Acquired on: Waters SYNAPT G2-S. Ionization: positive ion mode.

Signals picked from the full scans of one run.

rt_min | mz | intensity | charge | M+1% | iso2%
7.62 | 537.300 | 8.9e2 | - | - | -
7.62 | 343.188 | 7.1e2 | - | - | -
7.62 | 179.065 | 4.2e2 | - | - | -
7.62 | 251.125 | 3.8e2 | - | - | -
7.62 | 140.962 | 2.3e2 | - | - | -
7.74 | 350.254 | 2.9e3 | 1 | 25 | -
7.74 | 115.965 | 2.1e3 | - | - | -
7.74 | 292.225 | 1.4e3 | - | - | -
7.74 | 220.112 | 3.3e2 | - | - | -
7.82 | 329.229 | 1.1e3 | - | - | -
7.82 | 334.235 | 5.3e2 | - | - | -
7.82 | 230.142 | 3.9e2 | - | - | -
7.88 | 259.167 | 1.5e3 | - | - | -
7.88 | 219.175 | 8.0e2 | - | - | -
7.88 | 337.196 | 3.0e2 | - | - | -
7.88 | 142.990 | 2.3e2 | - | - | -
7.88 | 289.125 | 2.0e2 | - | - | -
7.95 | 305.211 | 1.2e3 | - | - | -
7.95 | 327.193 | 8.1e2 | - | - | -
8.01 | 100.957 | 2.5e3 | - | - | -
8.01 | 345.204 | 1.6e3 | - | - | -
8.01 | 353.209 | 6.3e2 | - | - | -
8.01 | 338.239 | 5.6e2 | - | - | -
8.01 | 101.958 | 3.2e2 | - | - | -
8.09 | 164.930 | 3.5e2 | - | - | -
8.09 | 112.968 | 3.5e2 | - | - | -
8.09 | 274.171 | 2.1e2 | - | - | -
8.09 | 430.913 | 2.1e2 | - | - | -
8.09 | 331.207 | 1.8e2 | - | - | -
8.09 | 301.164 | 1.7e2 | - | - | -
8.15 | 286.309 | 7.3e2 | - | - | -
8.15 | 337.233 | 6.4e2 | - | - | -
8.20 | 375.213 | 1.1e3 | - | - | -
8.20 | 367.245 | 9.2e2 | - | - | -
8.20 | 280.263 | 7.7e2 | - | - | -
8.20 | 351.216 | 5.7e2 | - | - | -
8.20 | 221.114 | 2.2e2 | - | - | -
8.28 | 249.182 | 1.4e3 | - | - | -
8.28 | 325.198 | 4.6e2 | - | - | -
8.28 | 102.955 | 4.6e2 | - | - | -
8.28 | 221.163 | 2.0e2 | - | - | -
8.34 | 360.242 | 8.9e2 | - | - | -
8.34 | 329.210 | 7.0e2 | - | - | -
8.34 | 174.090 | 5.0e2 | - | - | -
8.34 | 291.194 | 4.8e2 | - | - | -
8.34 | 301.144 | 4.1e2 | - | - | -
8.34 | 401.154 | 3.0e2 | - | - | -
8.34 | 104.071 | 2.7e2 | - | - | -
8.34 | 295.226 | 1.6e2 | - | - | -
8.42 | 321.203 | 8.0e2 | - | - | -
8.42 | 329.207 | 6.5e2 | - | - | -
8.42 | 309.179 | 6.0e2 | - | - | -
8.42 | 116.972 | 3.3e2 | - | - | -
8.42 | 101.510 | 2.6e2 | - | - | -
8.42 | 137.965 | 1.8e2 | - | - | -
8.42 | 108.069 | 1.7e2 | - | - | -
8.48 | 235.168 | 1.5e3 | - | - | -
8.48 | 124.965 | 1.4e3 | - | - | -
8.48 | 287.199 | 9.9e2 | - | - | -
8.48 | 385.178 | 8.8e2 | 1 | 35 | -
8.48 | 126.961 | 6.9e2 | - | - | -
8.48 | 143.959 | 4.4e2 | - | - | -
8.48 | 100.013 | 4.2e2 | - | - | -
8.48 | 134.068 | 3.5e2 | - | - | -
8.48 | 133.975 | 3.2e2 | - | - | -
8.48 | 215.888 | 2.5e2 | - | - | -
8.48 | 279.232 | 2.3e2 | - | - | -
8.48 | 321.240 | 2.2e2 | - | - | -
8.48 | 313.231 | 2.1e2 | - | - | -
8.55 | 293.208 | 9.4e2 | - | - | -
8.55 | 282.223 | 6.4e2 | - | - | -
8.55 | 143.981 | 5.4e2 | - | - | -
8.55 | 249.185 | 4.6e2 | - | - | -
8.55 | 191.104 | 2.5e2 | - | - | -
8.55 | 271.167 | 2.1e2 | - | - | -
8.55 | 237.169 | 1.6e2 | - | - | -
8.61 | 263.198 | 7.9e2 | - | - | -
8.61 | 100.511 | 6.7e2 | - | - | -
8.61 | 273.164 | 3.6e2 | - | - | -
8.61 | 145.955 | 2.7e2 | - | - | -
8.61 | 150.128 | 1.9e2 | - | - | -
8.67 | 133.064 | 1.6e3 | - | - | -
8.67 | 269.208 | 1.5e3 | - | - | -
8.67 | 313.235 | 1.3e3 | - | - | -
8.67 | 379.245 | 5.1e2 | - | - | -
8.67 | 165.991 | 4.6e2 | - | - | -
8.67 | 311.198 | 4.1e2 | - | - | -
8.67 | 226.954 | 3.1e2 | - | - | -
8.75 | 279.192 | 1.8e3 | - | - | -
8.75 | 317.208 | 1.4e3 | - | - | -
8.75 | 421.232 | 1.2e3 | - | - | -
8.75 | 219.174 | 1.1e3 | - | - | -
8.75 | 383.183 | 5.4e2 | - | - | -
8.75 | 181.072 | 4.4e2 | - | - | -
8.75 | 361.153 | 3.3e2 | - | - | -
8.75 | 167.987 | 2.4e2 | - | - | -
8.81 | 277.214 | 1.5e3 | - | - | -
8.81 | 149.024 | 1.2e3 | - | - | -
8.81 | 279.194 | 1.1e3 | - | - | -
8.89 | 149.083 | 3.4e2 | - | - | -
8.94 | 561.396 | 1.1e3 | - | - | -
8.94 | 349.235 | 7.5e2 | - | - | -
8.94 | 319.223 | 4.0e2 | - | - | -
8.94 | 255.119 | 2.7e2 | - | - | -
8.94 | 144.081 | 2.6e2 | - | - | -
9.02 | 283.224 | 2.4e3 | - | - | -
9.02 | 345.237 | 1.4e3 | - | - | -
9.02 | 247.242 | 4.8e2 | - | - | -
9.02 | 132.056 | 3.4e2 | - | - | -
9.02 | 333.335 | 3.3e2 | - | - | -
9.08 | 291.230 | 1.6e3 | - | - | -
9.08 | 327.250 | 1.3e3 | - | - | -
9.08 | 347.198 | 7.7e2 | - | - | -
9.08 | 357.145 | 2.4e2 | - | - | -
9.14 | 363.250 | 2.3e3 | - | - | -
9.14 | 282.279 | 2.1e3 | - | - | -
9.14 | 550.429 | 1.7e3 | 1 | 37 | -
9.14 | 366.240 | 1.2e3 | - | - | -
9.22 | 309.203 | 1.8e3 | - | - | -
9.22 | 226.159 | 6.3e2 | - | - | -
9.22 | 343.224 | 4.6e2 | - | - | -
9.22 | 284.814 | 2.6e2 | - | - | -
9.28 | 307.223 | 7.2e2 | - | - | -
9.36 | 357.239 | 2.1e3 | - | - | -
9.36 | 305.245 | 1.4e3 | - | - | -
9.36 | 557.092 | 1.3e3 | 1 | 57 | -
9.36 | 579.349 | 1.1e3 | - | - | -
9.36 | 487.359 | 8.8e2 | - | - | -
9.36 | 367.245 | 7.0e2 | - | - | -
9.36 | 153.067 | 6.8e2 | - | - | -
9.36 | 622.468 | 6.3e2 | - | - | -
9.36 | 195.122 | 5.0e2 | - | - | -
9.36 | 151.098 | 4.2e2 | - | - | -
9.36 | 453.277 | 3.7e2 | - | - | -
9.36 | 152.022 | 3.6e2 | - | - | -
9.41 | 491.296 | 1.5e3 | - | - | -
9.41 | 443.334 | 1.5e3 | - | - | -
9.41 | 536.163 | 8.7e2 | 1 | 54 | -
9.41 | 414.269 | 7.8e2 | - | - | -
9.41 | 242.847 | 5.8e2 | - | - | -
9.41 | 541.118 | 5.2e2 | - | - | -
9.41 | 413.230 | 4.0e2 | - | - | -
9.49 | 399.307 | 1.8e3 | - | - | -
9.49 | 445.168 | 1.1e3 | - | - | -
9.49 | 114.067 | 1.1e3 | - | - | -
9.49 | 319.260 | 1.1e3 | - | - | -
9.49 | 385.179 | 1.1e3 | - | - | -
9.49 | 467.295 | 9.4e2 | - | - | -
9.49 | 230.141 | 7.7e2 | - | - | -
9.49 | 136.049 | 4.9e2 | - | - | -
9.49 | 691.492 | 4.5e2 | - | - | -
9.49 | 663.463 | 4.4e2 | - | - | -
9.49 | 391.282 | 4.0e2 | - | - | -
9.49 | 251.125 | 4.0e2 | - | - | -
9.49 | 152.119 | 3.8e2 | - | - | -
9.49 | 365.106 | 3.7e2 | - | - | -
9.49 | 279.156 | 3.3e2 | - | - | -
9.49 | 120.081 | 2.7e2 | - | - | -
9.49 | 329.158 | 2.4e2 | - | - | -
9.55 | 427.245 | 1.9e3 | - | - | -
9.55 | 371.255 | 1.8e3 | - | - | -
9.55 | 609.360 | 7.1e2 | - | - | -
9.55 | 735.518 | 6.4e2 | - | - | -
9.55 | 313.162 | 4.6e2 | - | - | -
9.55 | 531.388 | 4.0e2 | - | - | -
9.55 | 236.999 | 3.7e2 | - | - | -
9.55 | 310.834 | 3.5e2 | - | - | -
9.55 | 333.330 | 2.5e2 | - | - | -
9.61 | 187.126 | 1.3e3 | - | - | -
9.61 | 575.409 | 1.2e3 | - | - | -
9.61 | 664.515 | 6.4e2 | - | - | -
9.61 | 187.097 | 4.9e2 | - | - | -
9.61 | 103.076 | 4.0e2 | - | - | -
9.61 | 343.173 | 3.8e2 | - | - | -
9.61 | 351.252 | 3.8e2 | - | - | -
9.61 | 227.126 | 3.7e2 | - | - | -
9.61 | 437.287 | 3.6e2 | - | - | -
9.69 | 199.181 | 1.5e3 | - | - | -
9.69 | 337.104 | 1.4e3 | - | - | -
9.69 | 427.302 | 7.7e2 | - | - | -
9.69 | 162.103 | 7.4e2 | - | - | -
9.69 | 138.055 | 7.4e2 | - | - | -
9.69 | 329.223 | 5.4e2 | - | - | -
9.69 | 136.022 | 5.3e2 | - | - | -
9.69 | 471.328 | 5.2e2 | - | - | -
9.69 | 335.255 | 5.0e2 | - | - | -
9.69 | 623.376 | 5.0e2 | - | - | -
9.69 | 114.092 | 4.7e2 | - | - | -
9.69 | 151.087 | 4.1e2 | - | - | -
9.69 | 167.080 | 4.0e2 | - | - | -
9.69 | 190.134 | 3.7e2 | - | - | -
9.69 | 136.087 | 3.6e2 | - | - | -
9.69 | 132.080 | 3.1e2 | - | - | -
9.69 | 138.092 | 3.0e2 | - | - | -
9.75 | 282.221 | 1.4e3 | - | - | -
9.75 | 231.121 | 6.5e2 | - | - | -
9.75 | 274.168 | 5.5e2 | - | - | -
9.75 | 308.207 | 3.9e2 | - | - | -
9.75 | 621.270 | 3.9e2 | - | - | -
9.75 | 100.076 | 3.8e2 | - | - | -
9.75 | 232.810 | 3.5e2 | - | - | -
9.75 | 455.275 | 3.5e2 | - | - | -
9.75 | 185.889 | 3.4e2 | - | - | -
9.83 | 668.615 | 1.9e3 | - | - | -
9.83 | 327.100 | 1.7e3 | - | - | -
9.83 | 481.312 | 1.4e3 | - | - | -
9.83 | 383.276 | 1.0e3 | - | - | -
9.83 | 343.132 | 8.8e2 | - | - | -
9.83 | 236.167 | 8.6e2 | - | - | -
9.83 | 258.898 | 8.2e2 | - | - | -
9.83 | 268.850 | 8.0e2 | - | - | -
9.83 | 353.265 | 7.4e2 | - | - | -
9.83 | 283.226 | 6.4e2 | - | - | -
9.83 | 379.113 | 5.5e2 | - | - | -
9.83 | 359.203 | 4.9e2 | - | - | -
9.83 | 229.068 | 4.6e2 | - | - | -
9.83 | 608.784 | 4.3e2 | - | - | -
9.83 | 352.813 | 4.1e2 | - | - | -
9.83 | 361.236 | 4.1e2 | - | - | -
9.83 | 305.156 | 3.9e2 | - | - | -
9.83 | 216.126 | 3.8e2 | - | - | -
9.89 | 200.863 | 1.7e3 | - | - | -
9.89 | 360.243 | 1.4e3 | - | - | -
9.89 | 341.245 | 1.3e3 | - | - | -
9.89 | 216.837 | 7.2e2 | - | - | -
9.89 | 721.503 | 6.2e2 | - | - | -
9.89 | 250.178 | 6.1e2 | - | - | -
9.89 | 339.251 | 5.9e2 | - | - | -
9.89 | 677.485 | 5.3e2 | - | - | -
9.89 | 266.173 | 4.9e2 | - | - | -
9.89 | 577.244 | 4.8e2 | - | - | -
9.89 | 180.114 | 4.7e2 | - | - | -
9.89 | 359.106 | 4.7e2 | - | - | -
9.89 | 343.074 | 4.5e2 | - | - | -
9.89 | 277.104 | 3.6e2 | - | - | -
9.97 | 184.889 | 2.8e3 | - | - | -
9.97 | 224.029 | 8.1e2 | - | - | -
9.97 | 285.204 | 7.1e2 | - | - | -
9.97 | 637.390 | 6.6e2 | - | - | -
9.97 | 329.192 | 4.4e2 | - | - | -
9.97 | 388.850 | 3.9e2 | - | - | -
9.97 | 610.177 | 3.8e2 | - | - | -
9.97 | 190.098 | 3.8e2 | - | - | -
9.97 | 845.701 | 3.7e2 | - | - | -
9.97 | 705.131 | 3.1e2 | - | - | -
9.97 | 347.128 | 2.7e2 | - | - | -
9.97 | 368.773 | 2.6e2 | - | - | -
10.03 | 171.100 | 1.6e3 | - | - | -
10.03 | 261.110 | 1.6e3 | - | - | -
10.03 | 252.876 | 9.7e2 | - | - | -
10.03 | 137.071 | 5.3e2 | - | - | -
10.03 | 333.150 | 4.9e2 | - | - | -
10.03 | 284.824 | 4.7e2 | - | - | -
10.03 | 164.930 | 3.2e2 | - | - | -
10.03 | 240.003 | 3.0e2 | - | - | -
10.03 | 128.954 | 2.8e2 | - | - | -
10.03 | 587.249 | 2.3e2 | - | - | -
10.08 | 301.075 | 1.8e3 | - | - | -
10.08 | 466.318 | 1.5e3 | - | - | -
10.08 | 377.209 | 1.3e3 | - | - | -
10.08 | 176.118 | 9.2e2 | - | - | -
10.08 | 385.234 | 8.9e2 | - | - | -
10.08 | 465.319 | 8.6e2 | - | - | -
10.08 | 185.115 | 6.7e2 | - | - | -
10.08 | 157.084 | 4.5e2 | - | - | -
10.08 | 204.124 | 3.9e2 | - | - | -
10.08 | 299.110 | 3.9e2 | - | - | -
10.08 | 265.141 | 2.5e2 | - | - | -
10.08 | 152.061 | 2.4e2 | - | - | -
10.16 | 171.150 | 2.0e3 | - | - | -
10.16 | 455.334 | 8.3e2 | - | - | -
10.16 | 293.172 | 4.8e2 | - | - | -
10.16 | 556.771 | 4.3e2 | - | - | -
10.16 | 401.209 | 3.6e2 | - | - | -
10.16 | 258.138 | 3.4e2 | - | - | -
10.16 | 361.245 | 2.9e2 | - | - | -
10.16 | 339.157 | 2.7e2 | - | - | -
10.16 | 191.117 | 2.5e2 | - | - | -
10.22 | 320.864 | 6.6e2 | - | - | -
10.22 | 207.111 | 5.9e2 | - | - | -
10.22 | 691.492 | 4.9e2 | - | - | -
10.22 | 259.115 | 4.6e2 | - | - | -
10.22 | 427.209 | 4.3e2 | - | - | -
10.22 | 422.881 | 3.8e2 | - | - | -
10.22 | 152.083 | 2.8e2 | - | - | -
10.22 | 631.114 | 2.7e2 | - | - | -
10.22 | 703.547 | 2.6e2 | - | - | -
10.22 | 537.347 | 2.4e2 | - | - | -
10.30 | 383.313 | 2.7e3 | - | - | -
10.30 | 339.287 | 1.5e3 | - | - | -
10.30 | 284.295 | 1.4e3 | - | - | -
10.30 | 213.146 | 1.0e3 | - | - | -
10.30 | 336.837 | 6.0e2 | - | - | -
10.30 | 291.157 | 4.6e2 | - | - | -
10.30 | 156.081 | 4.5e2 | - | - | -
10.30 | 303.106 | 4.3e2 | - | - | -
10.30 | 350.255 | 3.9e2 | - | - | -
10.30 | 191.131 | 3.9e2 | - | - | -
10.30 | 817.668 | 3.4e2 | - | - | -
10.30 | 362.149 | 3.3e2 | - | - | -
10.30 | 831.685 | 3.2e2 | - | - | -
10.30 | 194.129 | 3.2e2 | - | - | -
10.30 | 168.114 | 3.1e2 | - | - | -
10.30 | 621.270 | 2.9e2 | - | - | -
10.30 | 114.893 | 2.9e2 | - | - | -
10.30 | 178.160 | 2.5e2 | - | - | -
10.30 | 269.133 | 2.2e2 | - | - | -
10.36 | 498.899 | 7.3e2 | - | - | -
10.36 | 216.129 | 7.3e2 | - | - | -
10.36 | 719.523 | 5.6e2 | - | - | -
10.36 | 624.760 | 3.3e2 | - | - | -
10.36 | 133.076 | 3.0e2 | - | - | -
10.36 | 353.209 | 2.7e2 | - | - | -
10.44 | 149.108 | 5.1e2 | - | - | -
10.44 | 708.805 | 5.0e2 | - | - | -
10.44 | 452.832 | 4.8e2 | - | - | -
10.44 | 472.811 | 3.5e2 | - | - | -
10.44 | 124.076 | 2.2e2 | - | - | -
10.44 | 207.098 | 2.0e2 | - | - | -
10.49 | 315.177 | 1.1e3 | - | - | -
10.49 | 151.123 | 5.5e2 | - | - | -
10.49 | 593.344 | 4.5e2 | - | - | -
10.49 | 342.270 | 2.4e2 | - | - | -
10.55 | 524.359 | 2.8e3 | 2 | 55 | -
10.55 | 271.188 | 9.5e2 | - | - | -
10.55 | 449.198 | 5.2e2 | - | - | -
10.55 | 495.311 | 3.7e2 | - | - | -
10.55 | 135.092 | 3.3e2 | - | - | -
10.55 | 426.827 | 3.1e2 | - | - | -
10.55 | 299.183 | 2.9e2 | - | - | -
10.55 | 684.202 | 2.9e2 | - | - | -
10.55 | 509.324 | 2.5e2 | - | - | -
10.63 | 786.822 | 5.3e2 | - | - | -
10.63 | 236.170 | 4.0e2 | - | - | -
10.63 | 802.799 | 4.0e2 | - | - | -
10.63 | 336.128 | 4.0e2 | - | - | -
10.63 | 166.109 | 3.5e2 | - | - | -
10.63 | 190.099 | 3.4e2 | - | - | -
10.63 | 414.264 | 3.3e2 | - | - | -
10.63 | 846.699 | 2.8e2 | - | - | -
10.69 | 485.381 | 2.8e3 | - | - | -
10.69 | 233.078 | 9.8e2 | - | - | -
10.69 | 220.112 | 6.0e2 | - | - | -
10.69 | 650.841 | 5.9e2 | - | - | -
10.69 | 572.831 | 4.6e2 | - | - | -
10.69 | 150.977 | 3.7e2 | - | - | -
10.69 | 443.334 | 3.1e2 | - | - | -
10.69 | 255.116 | 3.1e2 | - | - | -
10.69 | 285.200 | 2.9e2 | - | - | -
10.69 | 269.209 | 2.8e2 | - | - | -
10.69 | 149.024 | 2.6e2 | - | - | -
10.69 | 272.155 | 2.5e2 | - | - | -
10.69 | 199.095 | 2.4e2 | - | - | -
10.69 | 161.019 | 2.0e2 | - | - | -
10.77 | 317.120 | 2.5e3 | - | - | -
10.77 | 187.095 | 6.5e2 | - | - | -
10.77 | 274.168 | 5.4e2 | - | - | -
10.77 | 245.138 | 4.5e2 | - | - | -
10.77 | 354.893 | 3.6e2 | - | - | -
10.77 | 295.153 | 3.1e2 | - | - | -
10.77 | 200.237 | 2.8e2 | - | - | -
10.77 | 175.086 | 2.1e2 | - | - | -
10.83 | 174.128 | 1.2e3 | - | - | -
10.83 | 779.149 | 8.0e2 | 1 | 77 | 90
10.83 | 561.365 | 6.7e2 | - | - | -
10.83 | 758.221 | 5.6e2 | - | - | -
10.83 | 177.113 | 4.9e2 | - | - | -
10.83 | 759.222 | 4.9e2 | - | - | -
10.83 | 274.098 | 4.0e2 | - | - | -
10.83 | 167.118 | 3.8e2 | - | - | -
10.83 | 120.081 | 3.2e2 | - | - | -
10.83 | 163.125 | 2.8e2 | - | - | -
10.83 | 838.839 | 2.8e2 | - | - | -
10.83 | 191.128 | 2.8e2 | - | - | -
10.91 | 261.131 | 1.2e3 | - | - | -
10.91 | 514.872 | 9.1e2 | - | - | -
10.91 | 758.213 | 4.9e2 | 1 | 76 | -
10.91 | 190.912 | 4.7e2 | - | - | -
10.91 | 347.130 | 4.4e2 | - | - | -
10.91 | 430.247 | 4.1e2 | - | - | -
10.91 | 359.201 | 3.2e2 | - | - | -
10.91 | 352.809 | 3.2e2 | - | - | -
10.91 | 232.170 | 2.5e2 | - | - | -
10.96 | 780.142 | 4.6e2 | - | - | -
10.96 | 845.698 | 4.0e2 | - | - | -
10.96 | 624.847 | 3.9e2 | - | - | -
10.96 | 164.108 | 3.8e2 | - | - | -
10.96 | 262.114 | 3.6e2 | - | - | -
10.96 | 343.171 | 2.9e2 | - | - | -
10.96 | 493.225 | 2.4e2 | - | - | -
11.02 | 257.136 | 1.5e3 | - | - | -
11.02 | 239.089 | 6.6e2 | - | - | -
11.02 | 274.172 | 6.5e2 | - | - | -
11.02 | 289.068 | 5.3e2 | - | - | -
11.02 | 287.146 | 4.9e2 | - | - | -
11.02 | 692.833 | 4.2e2 | - | - | -
11.02 | 280.097 | 3.7e2 | - | - | -
11.02 | 399.308 | 3.3e2 | - | - | -
11.02 | 166.134 | 3.3e2 | - | - | -
11.02 | 761.570 | 3.1e2 | - | - | -
